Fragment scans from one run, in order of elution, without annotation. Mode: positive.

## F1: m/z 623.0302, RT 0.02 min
{"peak_mz": [189.961,373.964,393.960,471.206,477.983,540.008,541.017,558.017,621.025,623.029], "relInt": [18,19,23,18,41,40,24,25,18,100]}

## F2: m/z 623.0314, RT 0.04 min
{"peak_mz": [203.965,212.982,269.943,372.030,455.980,476.006,477.990,540.011,576.313,623.037], "relInt": [16,19,18,18,19,25,39,70,20,100]}

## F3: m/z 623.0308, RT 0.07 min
{"peak_mz": [236.057,274.944,456.000,461.911,475.991,477.988,540.005,541.004,558.022,623.030], "relInt": [28,24,31,24,26,51,57,29,55,100]}

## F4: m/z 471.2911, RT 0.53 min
{"peak_mz": [129.102,130.051,133.057,147.076,215.137,226.116,227.100,239.147,244.128,245.130], "relInt": [17,10,6,25,6,5,14,10,100,21]}

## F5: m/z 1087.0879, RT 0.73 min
{"peak_mz": [166.084,587.149,588.740,672.702,852.476,921.863,922.009,922.190,923.010,924.020], "relInt": [20,6,6,6,6,6,100,6,30,7]}

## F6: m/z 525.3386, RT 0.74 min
{"peak_mz": [120.082,129.101,136.074,147.113,173.129,244.167,245.165,323.214,341.218,342.222], "relInt": [24,11,11,12,11,50,14,12,100,21]}

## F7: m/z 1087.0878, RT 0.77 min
{"peak_mz": [120.082,166.086,188.065,391.150,414.266,442.905,628.283,922.008,922.137,923.013], "relInt": [5,24,6,4,4,5,4,100,7,16]}

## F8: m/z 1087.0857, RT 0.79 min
{"peak_mz": [120.079,147.115,166.085,343.140,365.120,518.121,595.182,629.814,922.010,923.008], "relInt": [3,4,19,4,4,4,4,4,100,26]}

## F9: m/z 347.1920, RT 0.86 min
{"peak_mz": [86.097,103.056,120.081,130.050,141.101,171.077,182.077,217.082,224.102,234.115], "relInt": [19,18,100,18,20,13,13,15,14,14]}

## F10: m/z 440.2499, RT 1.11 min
{"peak_mz": [130.049,136.075,147.077,169.135,197.127,213.091,227.100,230.114,244.128,245.131], "relInt": [15,14,38,26,12,15,24,33,100,18]}

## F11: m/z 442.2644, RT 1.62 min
{"peak_mz": [133.062,140.072,147.078,169.132,184.108,185.163,215.139,227.102,230.113,244.130], "relInt": [20,21,39,24,31,31,41,34,100,58]}

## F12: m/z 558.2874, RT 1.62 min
{"peak_mz": [115.087,173.128,226.119,227.065,239.103,243.108,261.118,341.144,358.170,359.174], "relInt": [26,22,56,20,18,26,41,17,100,17]}

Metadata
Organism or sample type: Pseudomonas aeruginosa
MS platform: maXis
Sample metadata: medium: Todd Hewitt agar
Title: ref Bacteria Proteobacteria Gammaproteobacteria Pseudomonadales Pseudomonadaceae Pseudomonas aeruginosa VVP03
Repository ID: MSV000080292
